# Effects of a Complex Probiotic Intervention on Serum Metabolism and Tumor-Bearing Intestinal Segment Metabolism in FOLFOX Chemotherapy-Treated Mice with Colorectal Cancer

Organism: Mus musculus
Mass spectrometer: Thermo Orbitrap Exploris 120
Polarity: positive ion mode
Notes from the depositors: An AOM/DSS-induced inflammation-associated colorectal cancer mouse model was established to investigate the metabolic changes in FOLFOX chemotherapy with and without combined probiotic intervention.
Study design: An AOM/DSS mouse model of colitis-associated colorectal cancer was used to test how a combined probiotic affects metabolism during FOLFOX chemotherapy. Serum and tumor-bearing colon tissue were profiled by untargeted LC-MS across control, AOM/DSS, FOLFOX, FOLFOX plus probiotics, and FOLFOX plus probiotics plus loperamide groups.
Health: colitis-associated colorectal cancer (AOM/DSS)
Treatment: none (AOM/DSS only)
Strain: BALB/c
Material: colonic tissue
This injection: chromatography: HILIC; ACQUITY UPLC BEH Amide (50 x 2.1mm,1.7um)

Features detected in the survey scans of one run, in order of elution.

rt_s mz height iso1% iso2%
151 160.045 1.7e5 - -
151 156.077 1.6e5 - -
151 758.568 1.5e5 - -
151 359.124 1.2e5 - -
151 452.394 1.1e5 - -
152 304.044 1.3e6 12 10
152 175.119 1.3e6 7 -
152 237.160 1.0e6 - -
152 255.119 7.9e5 - -
152 198.974 7.6e5 - -
152 223.108 7.4e5 - -
152 288.070 6.9e5 - -
152 236.075 5.0e5 - -
152 266.088 4.9e5 - -
152 214.949 4.8e5 - -
152 214.093 4.2e5 - -
152 264.126 4.2e5 - -
152 258.137 3.4e5 - -
152 188.070 3.3e5 - -
152 277.101 2.9e5 - -
152 402.233 2.8e5 - -
152 173.128 2.7e5 - -
152 231.091 2.2e5 - -
152 272.099 2.2e5 - -
152 293.079 2.1e5 - -
152 209.092 2.1e5 - -
152 703.574 2.1e5 43 -
152 133.099 2.0e5 - -
152 239.093 1.9e5 - -
152 734.569 1.6e5 - -
152 302.064 1.6e5 - -
152 376.269 1.5e5 - -
152 248.043 1.4e5 - -
152 286.089 1.4e5 - -
152 252.049 1.3e5 - -
152 239.149 1.1e5 - -
152 142.134 1.8e6 10 -
152 229.155 8.4e5 - -
152 290.196 6.7e5 - -
152 221.095 6.6e5 - -
152 320.128 3.4e5 - -
152 305.028 2.1e5 - -
152 258.092 1.8e5 - -
152 227.042 1.7e5 - -
152 298.097 1.6e5 - -
152 296.053 1.5e5 - -
152 288.253 1.2e5 - -
152 430.265 1.1e5 - -
152 191.081 1.1e5 - -
152 375.098 1.0e5 - -
153 74.071 7.3e5 - -
153 125.107 6.6e5 - -
153 127.123 6.3e5 - -
153 202.107 4.9e5 - -
153 373.256 1.6e5 - -
153 203.150 1.3e5 - -
154 244.177 1.5e6 - -
154 117.048 5.2e5 - -
154 139.018 9.8e4 - -
154 302.111 1.7e6 13 -
154 247.176 9.2e5 - -
154 318.086 9.1e5 - -
154 141.071 3.4e5 - -
154 340.067 3.3e5 - -
154 324.093 2.9e5 - -
154 288.203 2.5e5 - -
154 130.086 2.0e5 - -
154 362.119 1.8e5 - -
154 318.076 1.7e5 - -
154 403.053 1.6e5 - -
155 200.077 1.3e6 - -
155 216.054 1.3e6 - -
155 128.146 5.4e5 - -
155 241.103 3.0e5 - -
155 298.057 1.9e5 - -
155 260.055 1.9e5 - -
156 230.242 1.4e6 - -
156 247.202 5.0e5 - -
156 222.183 2.8e5 - -
156 423.287 1.7e5 - -
156 570.457 2.0e5 - -
156 614.484 2.0e5 - -
157 229.155 9.3e5 14 -
157 243.183 6.0e5 - -
158 221.018 6.1e5 - -
158 394.114 3.6e5 - -
158 378.137 2.7e5 - -
158 245.180 2.2e5 - -
158 307.122 1.8e5 - -
158 162.076 1.3e5 - -
158 236.124 1.2e5 - -
158 239.049 1.2e5 - -
158 205.044 1.0e6 - -
158 223.084 4.8e5 - -
158 347.997 2.3e5 - -
158 184.059 2.2e5 - -
158 166.036 1.7e5 - -
158 243.984 1.3e5 - -
158 687.288 1.3e5 - -
159 148.114 1.1e6 - -
